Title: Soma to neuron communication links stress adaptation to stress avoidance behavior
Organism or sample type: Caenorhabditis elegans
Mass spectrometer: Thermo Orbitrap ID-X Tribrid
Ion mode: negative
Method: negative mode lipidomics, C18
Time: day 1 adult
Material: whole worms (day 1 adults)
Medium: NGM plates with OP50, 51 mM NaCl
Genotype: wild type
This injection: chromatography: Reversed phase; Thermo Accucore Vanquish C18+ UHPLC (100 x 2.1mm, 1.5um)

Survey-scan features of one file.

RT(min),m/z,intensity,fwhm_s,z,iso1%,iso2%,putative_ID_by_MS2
6.98,441.3579,6.2e5,9,1,30,-,
7.03,782.4753,1.8e6,8,1,50,14,PE 40:10; C45H70NO8P [M-H]-
7.06,860.5430,1.5e7,11,1,52,16,PC 38:8; C46H76NO8P [M+CH3COO]-
7.08,822.5278,1.0e6,9,1,46,15,PC 35:6; C43H74NO8P [M+CH3COO]-
7.08,259.1184,6.9e5,910,1,15,-,C12H19O6-
7.16,297.2797,6.3e6,8,1,20,2,
7.18,848.5430,2.0e6,9,1,51,16,PC 37:7; C45H76NO8P [M+CH3COO]-
7.21,731.4647,1.2e6,8,1,53,10,C42H68O8P-
7.21,563.2348,9.6e5,12,1,38,13,
7.21,618.4765,5.6e5,8,1,35,-,
7.23,425.3632,1.3e7,8,1,29,4,C26H49O4-
7.23,383.3525,1.3e6,11,1,29,-,C24H47O3-
7.26,693.4491,5.5e5,8,1,40,-,C39H66O8P-
7.31,886.5588,1.5e7,11,1,57,17,PC 40:9; C48H78NO8P [M+CH3COO]-
7.41,798.5278,9.4e5,15,1,44,13,PC 33:4; C41H74NO8P [M+CH3COO]-
7.43,881.5166,3.7e6,8,1,54,16,PI 38:6; C47H79O13P [M-H]-
7.46,810.5277,4.2e6,8,1,48,13,PC 34:5; C42H74NO8P [M+CH3COO]-
7.51,409.3106,2.0e6,8,1,32,3,
7.51,758.4756,1.7e6,8,1,48,12,PE 38:8; C43H70NO8P [M-H]-
7.54,323.2952,1.0e6,9,1,24,-,
7.56,862.5586,1.4e6,9,-,-,-,PC 38:7; C46H78NO8P [M+CH3COO]-
7.61,874.5588,8.0e5,12,1,55,16,PC 39:8; C47H78NO8P [M+CH3COO]-
7.61,757.4801,7.0e5,11,-,-,-,
7.64,836.5430,4.0e6,14,1,50,15,PC 36:6; C44H76NO8P [M+CH3COO]-
7.66,886.5586,1.2e7,9,1,55,18,PC 40:9; C48H78NO8P [M+CH3COO]-
7.79,784.4910,1.9e6,8,1,49,13,
7.84,812.5435,6.1e5,11,1,47,-,
7.92,719.4647,1.1e6,8,1,46,11,C41H68O8P-
7.94,708.4599,9.0e5,8,1,45,10,PE 34:5; C39H68NO8P [M-H]-
8.02,862.5587,1.7e7,14,1,52,15,PC 38:7; C46H78NO8P [M+CH3COO]-
8.04,888.5741,1.4e6,9,1,50,19,PC 40:8; C48H80NO8P [M+CH3COO]-
8.09,824.5434,1.2e7,9,1,50,13,PC 35:5; C43H76NO8P [M+CH3COO]-
8.14,820.5120,7.2e5,8,1,45,19,C45H75NO10P-
8.14,337.3109,6.7e5,8,1,23,-,
8.17,311.2953,1.2e7,8,1,20,2,
8.19,812.5434,1.4e6,11,1,49,14,
8.25,437.3994,1.9e6,9,1,31,4,
8.25,869.5167,6.7e5,8,1,61,21,PI 37:5; C46H79O13P [M-H]-
8.27,851.5621,1.6e6,12,1,28,-,
8.27,439.4150,5.3e5,9,1,31,-,
